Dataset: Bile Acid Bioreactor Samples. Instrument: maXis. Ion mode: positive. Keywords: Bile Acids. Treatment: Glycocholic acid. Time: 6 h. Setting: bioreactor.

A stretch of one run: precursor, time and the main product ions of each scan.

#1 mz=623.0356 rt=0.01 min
289.9447 <4>, 331.9550 <11>, 333.9472 <4>, 351.9594 <6>, 353.9570 <5>, 393.9715 <15>, 395.9662 <5>, 413.9773 <12>, 415.9719 <14>, 455.9886 <15>, 457.9835 <6>, 475.9938 <18>, 477.9898 <36>, 478.9870 <4>, 540.0054 <82>, 541.0089 <11>, 558.0182 <25>, 559.0234 <4>, 623.0320 <100>

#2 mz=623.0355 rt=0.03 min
289.9476 <6>, 331.9567 <9>, 351.9604 <7>, 393.9708 <20>, 413.9790 <13>, 415.9756 <12>, 455.9884 <17>, 457.9807 <7>, 475.9952 <19>, 477.9903 <36>, 478.9885 <4>, 540.0067 <94>, 541.0099 <10>, 558.0185 <34>, 559.0182 <5>, 623.0329 <100>

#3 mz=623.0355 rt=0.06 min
269.9367 <5>, 287.9472 <4>, 289.9425 <5>, 331.9539 <7>, 351.9598 <8>, 353.9570 <5>, 393.9702 <21>, 395.9662 <5>, 413.9763 <13>, 415.9713 <13>, 455.9889 <16>, 457.9848 <6>, 475.9938 <16>, 477.9891 <38>, 540.0065 <95>, 541.0096 <11>, 558.0172 <31>, 623.0327 <100>

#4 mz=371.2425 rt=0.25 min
98.0584 <3>, 118.0864 <51>, 119.0892 <4>, 140.0686 <9>, 164.9323 <3>, 166.1341 <3>, 167.1159 <12>, 168.1250 <2>, 176.0665 <3>, 186.9093 <2>, 194.1292 <29>, 195.1131 <100>, 196.1149 <8>, 204.9199 <3>, 212.1349 <3>, 220.1082 <2>, 237.1350 <6>, 254.1612 <66>, 255.1637 <6>, 257.1099 <2>

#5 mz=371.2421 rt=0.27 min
118.0866 <41>, 125.0713 <4>, 140.0680 <16>, 164.9291 <3>, 167.1177 <9>, 194.1282 <38>, 195.1129 <100>, 196.1151 <13>, 220.1088 <6>, 237.1360 <5>, 254.1607 <60>, 255.1646 <4>

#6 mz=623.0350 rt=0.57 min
289.9416 <5>, 291.9412 <4>, 331.9530 <8>, 351.9607 <7>, 353.9560 <4>, 393.9713 <18>, 413.9797 <13>, 415.9728 <13>, 455.9869 <16>, 457.9854 <6>, 475.9938 <19>, 477.9897 <33>, 478.9881 <5>, 540.0065 <100>, 541.0099 <11>, 558.0164 <29>, 559.0184 <4>, 623.0313 <95>

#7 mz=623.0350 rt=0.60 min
289.9437 <5>, 291.9390 <5>, 331.9544 <9>, 351.9612 <8>, 353.9586 <4>, 393.9710 <19>, 413.9759 <13>, 415.9720 <12>, 455.9882 <18>, 457.9853 <5>, 475.9959 <23>, 477.9897 <40>, 478.9880 <7>, 540.0057 <96>, 541.0095 <12>, 558.0187 <33>, 559.0190 <4>, 623.0320 <100>

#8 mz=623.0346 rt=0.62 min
289.9414 <4>, 331.9536 <9>, 351.9586 <8>, 353.9557 <5>, 393.9713 <19>, 413.9778 <14>, 415.9726 <12>, 455.9871 <18>, 457.9826 <5>, 475.9937 <19>, 477.9895 <40>, 478.9883 <5>, 540.0063 <99>, 541.0073 <12>, 558.0167 <30>, 559.0219 <4>, 623.0328 <100>

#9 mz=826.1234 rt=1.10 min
188.0699 <38>, 189.0751 <6>, 203.0573 <3>, 205.0971 <17>, 568.2157 <3>, 615.0625 <3>, 621.9607 <4>, 622.0323 <100>, 623.0290 <11>, 625.0270 <3>, 654.0161 <3>

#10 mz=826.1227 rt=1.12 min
188.0704 <45>, 189.0758 <6>, 205.0960 <17>, 206.1003 <4>, 622.0289 <100>, 623.0406 <9>, 624.0526 <2>

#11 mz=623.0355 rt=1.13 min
289.9481 <5>, 331.9532 <9>, 333.9478 <4>, 351.9599 <7>, 353.9565 <4>, 393.9709 <23>, 413.9753 <12>, 415.9712 <12>, 455.9887 <19>, 457.9814 <5>, 475.9936 <22>, 477.9885 <40>, 478.9912 <5>, 540.0052 <100>, 541.0095 <11>, 558.0161 <31>, 559.0195 <5>, 623.0320 <98>

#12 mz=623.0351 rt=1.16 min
125.9908 <4>, 289.9426 <8>, 291.9382 <4>, 331.9533 <11>, 333.9505 <5>, 351.9573 <7>, 352.9432 <4>, 353.9523 <4>, 373.9661 <4>, 393.9704 <21>, 395.9692 <4>, 413.9767 <13>, 415.9727 <13>, 455.9857 <18>, 457.9829 <7>, 475.9926 <21>, 477.9892 <39>, 540.0058 <100>, 541.0091 <12>, 558.0163 <33>, 559.0208 <4>, 623.0321 <89>

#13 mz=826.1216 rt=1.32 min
146.0601 <3>, 147.0683 <2>, 188.0709 <38>, 189.0738 <6>, 205.0971 <20>, 206.0983 <2>, 622.0320 <100>, 623.0339 <12>, 624.0298 <5>

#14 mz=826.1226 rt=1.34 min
146.0592 <5>, 188.0712 <44>, 189.0740 <4>, 190.0773 <3>, 205.0975 <28>, 622.0289 <100>, 623.0263 <12>, 624.0364 <2>

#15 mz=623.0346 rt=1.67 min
287.9481 <4>, 289.9451 <7>, 291.9372 <3>, 331.9537 <9>, 351.9599 <7>, 353.9561 <3>, 393.9710 <20>, 413.9788 <13>, 415.9759 <11>, 455.9873 <16>, 457.9828 <7>, 475.9950 <21>, 477.9882 <39>, 478.9866 <6>, 540.0068 <100>, 541.0096 <11>, 558.0184 <30>, 623.0328 <98>

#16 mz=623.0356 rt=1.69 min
291.9403 <4>, 329.9568 <4>, 331.9533 <9>, 351.9612 <8>, 353.9570 <4>, 373.9627 <5>, 393.9712 <16>, 395.9673 <5>, 413.9756 <10>, 415.9736 <16>, 455.9875 <18>, 457.9835 <6>, 475.9937 <20>, 477.9905 <36>, 478.9874 <4>, 540.0061 <100>, 541.0107 <10>, 558.0160 <32>, 559.0198 <4>, 623.0325 <95>

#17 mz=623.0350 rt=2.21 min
269.9377 <4>, 287.9480 <4>, 289.9423 <5>, 290.9261 <4>, 329.9606 <4>, 331.9555 <12>, 351.9586 <6>, 353.9564 <6>, 393.9716 <20>, 395.9634 <5>, 413.9769 <14>, 415.9724 <15>, 455.9869 <18>, 457.9827 <7>, 475.9933 <20>, 477.9899 <43>, 478.9879 <5>, 540.0050 <100>, 541.0095 <14>, 558.0168 <32>, 602.0307 <4>, 623.0315 <99>

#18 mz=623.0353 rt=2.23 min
331.9541 <7>, 351.9592 <6>, 393.9721 <15>, 413.9772 <9>, 415.9722 <9>, 455.9877 <13>, 457.9884 <5>, 475.9964 <14>, 477.9895 <31>, 540.0070 <80>, 541.0056 <8>, 558.0160 <27>, 623.0322 <100>

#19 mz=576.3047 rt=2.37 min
155.0902 <3>, 203.1014 <3>, 213.1223 <4>, 217.1200 <24>, 218.1274 <4>, 235.1197 <6>, 245.1280 <9>, 246.1351 <3>, 249.0945 <3>, 266.1244 <16>, 267.1303 <4>, 314.1701 <100>, 315.1741 <19>, 331.1605 <5>, 350.2014 <3>, 363.1774 <7>, 419.7187 <4>, 428.2130 <10>, 500.2330 <4>, 545.3174 <3>, 573.3076 <7>, 576.2967 <6>

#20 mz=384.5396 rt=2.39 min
84.0447 <9>, 101.0707 <32>, 110.0715 <99>, 155.0925 <57>, 183.1495 <51>, 197.1288 <11>, 199.1079 <13>, 207.1245 <19>, 209.0913 <8>, 211.1436 <20>, 217.1176 <41>, 235.1194 <37>, 237.1272 <9>, 249.1011 <21>, 259.1364 <24>, 266.1247 <100>, 267.1282 <12>, 286.1759 <26>, 296.1624 <14>, 314.1712 <12>, 363.1794 <43>, 364.1805 <8>

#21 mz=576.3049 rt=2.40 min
110.0702 <5>, 155.0948 <5>, 195.1115 <3>, 203.1042 <3>, 211.1401 <3>, 213.1247 <4>, 217.1192 <26>, 235.1197 <4>, 245.1285 <5>, 249.0997 <4>, 266.1247 <18>, 314.1711 <100>, 315.1728 <18>, 316.1764 <2>, 331.1569 <5>, 339.2016 <2>, 363.1783 <8>, 419.7227 <3>, 428.2182 <6>, 500.2373 <3>, 573.3149 <5>, 576.2999 <11>

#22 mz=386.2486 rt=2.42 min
101.0706 <9>, 110.0720 <100>, 111.0749 <6>, 155.0920 <38>, 166.0613 <7>, 183.1499 <30>, 184.1528 <5>, 189.1245 <9>, 207.1233 <17>, 208.1085 <7>, 211.1461 <7>, 217.1166 <12>, 221.1041 <9>, 235.1196 <17>, 248.1156 <5>, 249.0961 <16>, 266.1254 <34>, 267.1302 <8>, 300.1437 <11>, 328.1375 <8>, 346.1641 <5>, 363.1745 <7>

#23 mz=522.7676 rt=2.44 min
84.0789 <7>, 86.0961 <24>, 129.1033 <18>, 130.0505 <7>, 131.1174 <11>, 148.0626 <39>, 157.0960 <25>, 185.0924 <46>, 215.1393 <14>, 225.1223 <11>, 235.0940 <48>, 236.0986 <12>, 240.1325 <16>, 242.1499 <31>, 314.1377 <20>, 315.1458 <7>, 332.1457 <100>, 333.1476 <15>, 344.1443 <11>, 373.1732 <16>, 472.2388 <20>, 499.2956 <10>

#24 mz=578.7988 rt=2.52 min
116.0694 <5>, 201.1193 <4>, 203.1019 <9>, 215.1407 <7>, 217.1187 <100>, 218.1229 <4>, 227.1132 <6>, 229.1556 <13>, 243.1395 <4>, 245.1278 <7>, 266.1226 <5>, 314.1708 <52>, 315.1726 <7>, 331.1594 <4>, 332.1580 <6>, 350.1399 <10>, 354.1774 <13>, 376.1900 <5>, 573.3033 <7>, 576.2937 <10>, 577.2575 <6>, 578.7952 <12>

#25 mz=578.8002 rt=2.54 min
185.0935 <12>, 195.1133 <4>, 203.0989 <4>, 217.1196 <100>, 218.1207 <13>, 226.1200 <5>, 229.1558 <14>, 244.1325 <4>, 267.1237 <6>, 314.1720 <34>, 315.1675 <7>, 316.1770 <4>, 326.1835 <5>, 330.1985 <4>, 331.1612 <6>, 341.1594 <4>, 350.1442 <11>, 354.1971 <5>, 363.1731 <5>, 376.1863 <9>, 546.3226 <4>, 578.8010 <6>

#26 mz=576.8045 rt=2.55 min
197.1260 <4>, 199.1057 <6>, 201.1236 <3>, 215.1380 <6>, 217.1180 <100>, 218.1270 <8>, 226.1207 <3>, 244.1311 <4>, 245.1290 <17>, 266.1263 <5>, 314.1699 <33>, 330.1966 <3>, 331.1627 <9>, 350.1405 <5>, 354.1773 <5>, 358.1514 <4>, 428.2123 <16>, 429.2247 <4>, 430.2425 <4>, 464.2054 <3>, 469.2022 <4>, 575.2830 <15>

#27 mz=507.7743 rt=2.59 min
110.0716 <24>, 126.0534 <10>, 130.0511 <9>, 147.1099 <10>, 178.0165 <10>, 183.1573 <8>, 217.1203 <65>, 227.1106 <27>, 232.1481 <9>, 244.1322 <9>, 244.1661 <21>, 266.1204 <8>, 267.1600 <10>, 312.2013 <8>, 314.1723 <100>, 339.2028 <9>, 342.1801 <10>, 345.1651 <9>, 419.1997 <10>, 474.2177 <27>, 476.2590 <12>, 491.2369 <14>

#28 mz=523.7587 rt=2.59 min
129.0669 <8>, 129.1019 <8>, 133.0651 <14>, 147.0758 <6>, 173.1255 <10>, 195.1140 <8>, 203.1025 <7>, 211.1414 <8>, 213.1237 <6>, 217.1173 <98>, 218.1203 <10>, 244.1263 <7>, 245.1176 <11>, 308.1903 <9>, 314.1352 <8>, 314.1698 <100>, 315.1714 <23>, 332.1511 <6>, 411.1834 <6>, 424.2171 <6>, 457.2267 <6>, 490.2935 <7>

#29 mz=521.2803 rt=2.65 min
129.0992 <9>, 133.0615 <10>, 171.1171 <4>, 198.1229 <4>, 199.1114 <8>, 201.1232 <26>, 217.1190 <100>, 218.1196 <8>, 229.1156 <15>, 230.1201 <4>, 242.1814 <4>, 244.0935 <9>, 244.1291 <9>, 245.1149 <37>, 246.1181 <9>, 309.1492 <4>, 314.1688 <5>, 358.1630 <7>, 443.2032 <5>, 444.2234 <5>, 487.2086 <6>, 490.2828 <4>

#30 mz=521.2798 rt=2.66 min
84.0831 <4>, 86.0972 <8>, 129.1024 <18>, 133.0603 <5>, 148.0608 <3>, 198.0879 <4>, 199.1074 <9>, 201.1230 <45>, 217.1183 <100>, 218.1202 <8>, 229.1186 <29>, 231.0943 <4>, 242.1899 <4>, 244.0927 <9>, 244.1287 <7>, 245.1122 <58>, 246.1166 <9>, 259.0946 <6>, 327.2019 <4>, 358.1611 <9>, 443.2142 <6>, 470.1946 <3>

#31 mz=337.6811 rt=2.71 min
84.0424 <6>, 86.0976 <4>, 115.0873 <4>, 120.0789 <4>, 129.1002 <5>, 130.0504 <31>, 131.0549 <6>, 136.0756 <29>, 143.1182 <79>, 144.1205 <11>, 147.0772 <57>, 148.0771 <4>, 155.0879 <4>, 171.1136 <8>, 198.1230 <7>, 227.1026 <17>, 233.1299 <48>, 234.1342 <8>, 244.1281 <100>, 245.1333 <17>, 261.1241 <10>, 278.1522 <4>

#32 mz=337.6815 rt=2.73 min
84.0434 <4>, 115.0877 <6>, 130.0499 <26>, 131.0531 <6>, 136.0759 <30>, 143.1187 <73>, 144.1181 <5>, 147.0765 <72>, 148.0822 <4>, 169.0976 <3>, 171.1146 <3>, 226.1170 <4>, 227.1043 <32>, 228.1084 <5>, 233.1279 <57>, 234.1318 <8>, 244.1292 <100>, 245.1298 <14>, 246.1317 <3>, 261.1213 <14>, 262.1249 <4>, 268.1627 <3>

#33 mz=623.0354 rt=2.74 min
125.9911 <5>, 290.9262 <5>, 291.9395 <5>, 329.9579 <4>, 331.9559 <13>, 351.9584 <9>, 353.9519 <6>, 373.9661 <5>, 393.9721 <20>, 413.9765 <14>, 415.9716 <19>, 455.9849 <20>, 457.9801 <6>, 475.9927 <24>, 477.9881 <48>, 478.9883 <6>, 540.0059 <100>, 541.0089 <15>, 558.0143 <33>, 623.0320 <99>

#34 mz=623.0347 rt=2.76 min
125.9937 <4>, 244.1294 <4>, 289.9444 <7>, 290.9259 <5>, 329.9547 <4>, 331.9529 <11>, 333.9487 <4>, 351.9596 <7>, 353.9571 <6>, 373.9663 <4>, 393.9703 <22>, 413.9760 <14>, 415.9725 <15>, 455.9877 <17>, 457.9841 <7>, 475.9931 <20>, 477.9887 <42>, 478.9930 <4>, 540.0055 <100>, 541.0109 <13>, 558.0144 <30>, 623.0307 <87>

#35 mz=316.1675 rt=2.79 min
84.0442 <6>, 104.0545 <5>, 112.0877 <7>, 120.0811 <10>, 129.1026 <23>, 130.0502 <7>, 141.1035 <5>, 157.1074 <5>, 183.1234 <9>, 195.0754 <7>, 200.1504 <20>, 212.1025 <6>, 213.0865 <16>, 222.1232 <14>, 227.1125 <10>, 229.1525 <6>, 240.1329 <10>, 255.1107 <12>, 272.1356 <100>, 273.1355 <18>, 304.1685 <4>, 309.1915 <5>

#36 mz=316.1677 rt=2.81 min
84.0456 <8>, 112.0860 <13>, 120.0809 <10>, 129.1014 <20>, 130.0497 <4>, 140.0819 <5>, 157.1089 <5>, 177.1006 <4>, 183.1220 <14>, 195.0747 <7>, 200.1517 <16>, 213.0855 <17>, 222.1233 <7>, 227.1129 <11>, 240.1334 <10>, 241.1349 <4>, 255.1105 <12>, 258.1602 <4>, 272.1355 <100>, 273.1386 <11>, 298.1572 <4>, 304.1622 <4>

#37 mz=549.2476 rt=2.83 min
84.0449 <3>, 101.0707 <6>, 147.0764 <10>, 183.1496 <10>, 211.1437 <20>, 213.0871 <5>, 215.1391 <4>, 229.1546 <54>, 230.1563 <9>, 241.0806 <8>, 244.0932 <6>, 244.1291 <100>, 258.1109 <5>, 261.1217 <3>, 310.2125 <7>, 343.1977 <8>, 369.1423 <9>, 440.2478 <5>, 483.1854 <4>, 484.1729 <5>, 493.2632 <4>, 501.1910 <5>

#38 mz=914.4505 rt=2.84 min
126.0591 <5>, 217.1161 <12>, 302.1378 <5>, 314.1746 <5>, 344.1846 <11>, 355.1600 <10>, 385.2446 <6>, 438.1960 <6>, 553.3303 <8>, 560.2913 <5>, 585.2484 <16>, 586.2507 <5>, 611.2440 <6>, 662.3071 <6>, 670.3406 <20>, 672.3496 <5>, 698.3337 <76>, 699.3356 <29>, 700.3412 <11>, 742.2720 <5>, 912.4003 <5>, 914.4493 <100>

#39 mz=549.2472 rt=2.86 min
101.0721 <5>, 147.0757 <4>, 183.1487 <6>, 211.1448 <13>, 215.1383 <18>, 226.0831 <4>, 229.1548 <51>, 230.1584 <5>, 241.0842 <8>, 244.0944 <8>, 244.1295 <100>, 261.1257 <6>, 310.2175 <5>, 315.1549 <5>, 340.1313 <6>, 350.1689 <4>, 355.1219 <5>, 369.1390 <8>, 463.2549 <7>, 464.2527 <5>, 493.2662 <8>, 494.2656 <5>

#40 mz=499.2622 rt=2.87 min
86.0979 <8>, 110.0729 <9>, 156.0786 <5>, 191.0828 <6>, 195.1132 <7>, 199.1086 <11>, 217.1182 <96>, 218.1218 <9>, 230.1146 <4>, 266.1224 <7>, 296.1618 <18>, 314.1705 <100>, 315.1735 <15>, 339.2039 <6>, 346.1527 <17>, 347.1546 <5>, 363.1790 <17>, 446.2155 <12>, 447.2166 <8>, 474.2092 <66>, 475.2153 <15>, 476.2122 <6>

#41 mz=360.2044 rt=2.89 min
104.0529 <21>, 116.0700 <13>, 120.0806 <13>, 128.1077 <13>, 136.0790 <7>, 148.0786 <6>, 158.1173 <25>, 167.1234 <6>, 168.0848 <6>, 172.1207 <9>, 183.1155 <6>, 185.1296 <12>, 186.0969 <8>, 197.1313 <7>, 201.1040 <19>, 213.1206 <15>, 217.1343 <41>, 229.1552 <100>, 230.1611 <9>, 245.1302 <9>, 247.1092 <6>, 263.1452 <8>

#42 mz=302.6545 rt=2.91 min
84.0409 <7>, 110.0706 <6>, 116.0717 <39>, 119.0524 <14>, 126.0533 <7>, 136.0763 <100>, 137.0750 <17>, 147.0432 <7>, 156.0724 <7>, 169.1340 <41>, 170.1435 <5>, 172.0770 <5>, 197.1291 <10>, 202.1093 <5>, 227.1043 <13>, 233.1305 <35>, 234.1267 <8>, 244.0957 <5>, 261.1240 <21>, 262.1214 <6>, 283.1112 <12>, 284.1776 <5>

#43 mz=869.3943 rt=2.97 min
230.1100 <16>, 296.1207 <24>, 296.1633 <21>, 324.1564 <83>, 348.1750 <20>, 393.1710 <12>, 409.2438 <20>, 437.2389 <29>, 494.2262 <12>, 522.2225 <100>, 523.2209 <32>, 524.2250 <13>, 551.2771 <10>, 607.3098 <20>, 635.3008 <94>, 636.3066 <39>, 670.3386 <28>, 671.3301 <52>, 672.3237 <12>, 750.3399 <11>, 850.3987 <11>, 851.3860 <16>

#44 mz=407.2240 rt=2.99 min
116.0700 <9>, 139.1217 <12>, 147.0766 <9>, 159.0770 <13>, 183.1495 <68>, 187.0713 <37>, 197.1266 <15>, 199.1079 <18>, 211.1435 <47>, 215.1409 <23>, 217.1182 <100>, 241.1190 <9>, 244.1303 <21>, 262.1387 <9>, 268.1654 <9>, 284.1210 <10>, 286.1388 <10>, 294.1839 <17>, 311.1988 <14>, 312.1924 <31>, 318.1635 <9>, 359.1877 <16>

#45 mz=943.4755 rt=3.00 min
230.1152 <16>, 284.1238 <30>, 285.1271 <5>, 311.1612 <6>, 369.2175 <5>, 376.1896 <5>, 397.2111 <38>, 398.2152 <11>, 447.2365 <5>, 496.2799 <31>, 497.2357 <6>, 610.3224 <16>, 611.3200 <10>, 625.3212 <7>, 626.3317 <9>, 709.3921 <24>, 730.3599 <100>, 731.3679 <34>, 732.3761 <8>, 838.4337 <10>, 839.4381 <7>, 943.4714 <77>

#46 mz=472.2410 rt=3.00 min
110.0755 <12>, 129.1047 <15>, 130.0490 <16>, 152.0831 <11>, 155.0827 <38>, 169.1327 <11>, 186.1243 <85>, 187.0671 <11>, 199.0694 <15>, 201.1224 <14>, 214.1156 <14>, 217.0807 <25>, 229.1209 <15>, 229.1573 <25>, 244.1322 <17>, 244.1639 <11>, 245.1239 <14>, 272.1638 <13>, 284.1255 <100>, 285.1348 <12>, 369.2131 <20>, 397.2068 <34>

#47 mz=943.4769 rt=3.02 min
214.1179 <7>, 230.1100 <25>, 244.1339 <9>, 284.1254 <23>, 285.1378 <13>, 301.1432 <6>, 329.1781 <8>, 369.2126 <13>, 397.2055 <18>, 472.2385 <6>, 498.2234 <7>, 593.2907 <9>, 610.3141 <22>, 611.3196 <7>, 625.3162 <16>, 709.3765 <10>, 710.3972 <11>, 730.3580 <100>, 731.3661 <34>, 838.4473 <9>, 915.6194 <7>, 943.4675 <82>

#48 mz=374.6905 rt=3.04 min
94.0649 <3>, 102.0552 <6>, 104.0535 <8>, 120.0818 <9>, 122.0599 <6>, 129.1033 <17>, 130.0874 <12>, 140.0711 <9>, 147.1130 <35>, 148.1166 <5>, 167.0817 <85>, 168.0830 <6>, 185.0918 <48>, 186.0929 <5>, 195.0732 <4>, 217.1338 <32>, 226.1552 <13>, 227.1403 <3>, 233.0949 <21>, 244.1654 <100>, 245.1291 <13>, 245.1686 <15>

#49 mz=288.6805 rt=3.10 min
93.0469 <5>, 110.0716 <100>, 111.0746 <10>, 116.0693 <31>, 117.0718 <2>, 137.0875 <2>, 153.1430 <2>, 155.0925 <3>, 158.1245 <2>, 166.0679 <2>, 170.0618 <9>, 170.1145 <3>, 175.0877 <2>, 178.1346 <37>, 179.1358 <5>, 190.0993 <4>, 198.0597 <5>, 206.1350 <3>, 213.0320 <2>, 223.1546 <36>, 224.1536 <3>, 251.1512 <12>

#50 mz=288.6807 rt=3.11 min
82.0513 <3>, 86.0954 <3>, 95.0595 <6>, 110.0254 <3>, 110.0715 <100>, 111.0742 <7>, 116.0686 <17>, 117.0737 <4>, 138.0650 <6>, 142.0418 <4>, 170.0608 <4>, 177.0702 <3>, 178.1348 <37>, 179.1372 <11>, 181.0617 <3>, 198.0596 <4>, 206.1282 <5>, 207.1212 <3>, 220.1587 <3>, 223.1555 <37>, 224.1539 <6>, 251.1504 <8>

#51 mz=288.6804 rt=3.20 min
86.0964 <3>, 93.0441 <4>, 95.0595 <3>, 110.0713 <100>, 111.0739 <5>, 116.0706 <23>, 138.0669 <4>, 178.1331 <44>, 179.1363 <5>, 181.1069 <2>, 183.1506 <2>, 206.1299 <5>, 223.1551 <57>, 224.1583 <9>, 225.1616 <2>, 251.1499 <20>, 252.1542 <3>

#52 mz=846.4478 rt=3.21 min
213.1028 <6>, 230.1138 <100>, 231.1136 <13>, 244.1279 <10>, 329.1836 <16>, 351.1509 <7>, 387.1770 <14>, 428.2191 <8>, 434.2279 <18>, 464.2334 <10>, 500.2598 <13>, 527.2959 <7>, 533.2974 <25>, 534.2940 <7>, 563.3110 <24>, 564.3070 <19>, 565.3220 <9>, 599.3318 <19>, 600.3334 <7>, 792.4081 <12>, 828.4286 <8>, 846.4352 <8>

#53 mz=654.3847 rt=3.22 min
102.0574 <7>, 141.1083 <6>, 197.1291 <9>, 200.1399 <14>, 201.1328 <7>, 211.1434 <22>, 217.1330 <9>, 226.1144 <6>, 229.1533 <13>, 230.1129 <7>, 244.1297 <25>, 245.1140 <58>, 263.1426 <12>, 268.1656 <10>, 296.1194 <7>, 310.2186 <11>, 314.1736 <7>, 330.2058 <14>, 427.2533 <100>, 428.2174 <6>, 428.2587 <14>, 489.2419 <9>

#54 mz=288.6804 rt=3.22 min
83.0617 <2>, 86.0965 <4>, 93.0454 <3>, 95.0599 <5>, 110.0712 <100>, 111.0738 <7>, 116.0707 <24>, 138.0665 <4>, 155.0928 <2>, 178.1340 <52>, 179.1372 <4>, 206.1288 <7>, 223.1548 <53>, 224.1577 <7>, 251.1498 <20>, 252.1507 <3>

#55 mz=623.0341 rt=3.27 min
289.9432 <3>, 331.9526 <8>, 351.9612 <6>, 353.9562 <5>, 393.9712 <14>, 413.9799 <8>, 415.9695 <12>, 455.9893 <14>, 457.9820 <4>, 475.9903 <16>, 477.9886 <30>, 478.9841 <4>, 540.0057 <81>, 541.0092 <8>, 558.0182 <19>, 559.0226 <5>, 623.0319 <100>

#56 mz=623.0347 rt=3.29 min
229.1545 <5>, 331.9552 <9>, 351.9590 <4>, 393.9704 <13>, 413.9749 <8>, 415.9713 <8>, 455.9828 <14>, 475.9919 <11>, 477.9896 <27>, 478.9919 <5>, 540.0062 <81>, 541.0098 <8>, 558.0175 <24>, 623.0309 <100>

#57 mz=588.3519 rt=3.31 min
89.0569 <17>, 122.0723 <24>, 131.0804 <11>, 133.0848 <44>, 138.1265 <12>, 166.0818 <20>, 169.1349 <16>, 183.1474 <51>, 197.1299 <18>, 211.1462 <63>, 212.1458 <11>, 215.1428 <13>, 216.1409 <10>, 217.1170 <19>, 227.1070 <15>, 229.1254 <12>, 229.1568 <20>, 230.1116 <11>, 235.1580 <15>, 244.1305 <16>, 263.1472 <100>, 264.1573 <14>

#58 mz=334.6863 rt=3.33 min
86.0963 <11>, 125.0675 <6>, 139.0883 <4>, 141.1016 <14>, 156.1018 <22>, 166.0891 <4>, 167.0814 <33>, 183.1140 <7>, 183.1488 <11>, 184.1080 <30>, 195.0774 <19>, 201.1242 <100>, 202.1263 <11>, 212.1029 <52>, 213.1041 <6>, 229.1195 <6>, 229.1541 <45>, 239.1411 <9>, 263.1374 <4>, 264.1391 <4>, 267.1360 <5>, 309.1444 <10>

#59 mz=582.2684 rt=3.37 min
141.1011 <9>, 169.1304 <12>, 185.0922 <6>, 186.1235 <23>, 189.0853 <7>, 197.1298 <28>, 200.1390 <13>, 213.0859 <24>, 214.1160 <7>, 215.1391 <31>, 216.1410 <10>, 217.0825 <11>, 229.1541 <23>, 230.1137 <100>, 231.1174 <20>, 243.1342 <7>, 272.1589 <6>, 284.1232 <6>, 310.2246 <7>, 367.2392 <10>, 385.2444 <12>, 534.2228 <11>

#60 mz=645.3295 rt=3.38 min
120.0813 <65>, 159.0909 <37>, 195.1132 <30>, 212.1375 <26>, 216.0999 <25>, 217.1364 <45>, 226.1187 <59>, 235.1162 <35>, 244.1289 <26>, 256.1436 <45>, 266.1246 <43>, 278.1496 <40>, 323.1702 <30>, 331.1572 <70>, 340.1308 <48>, 343.2000 <27>, 363.1770 <24>, 425.2262 <26>, 428.2158 <100>, 429.2187 <25>, 447.2216 <28>, 500.2333 <23>

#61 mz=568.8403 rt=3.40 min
129.1010 <2>, 133.0610 <2>, 213.0872 <7>, 226.1188 <4>, 230.1134 <100>, 231.1162 <10>, 329.1829 <3>, 339.2020 <4>, 468.2453 <8>

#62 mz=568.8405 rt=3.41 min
129.1025 <3>, 133.0616 <3>, 213.0873 <9>, 226.1188 <6>, 230.1133 <100>, 231.1159 <12>, 329.1826 <3>, 339.2026 <5>, 468.2438 <11>, 469.2468 <2>

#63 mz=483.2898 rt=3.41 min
86.0957 <5>, 101.0671 <3>, 126.0533 <4>, 167.1152 <2>, 183.1492 <21>, 195.1137 <4>, 199.1070 <3>, 211.1456 <20>, 215.1386 <100>, 216.1434 <11>, 230.1130 <5>, 244.1641 <5>, 298.1787 <3>, 308.1960 <9>, 312.1935 <3>, 316.1872 <6>, 329.2126 <3>, 391.2358 <4>, 393.2844 <3>, 409.2454 <8>, 421.2842 <3>, 440.2514 <4>
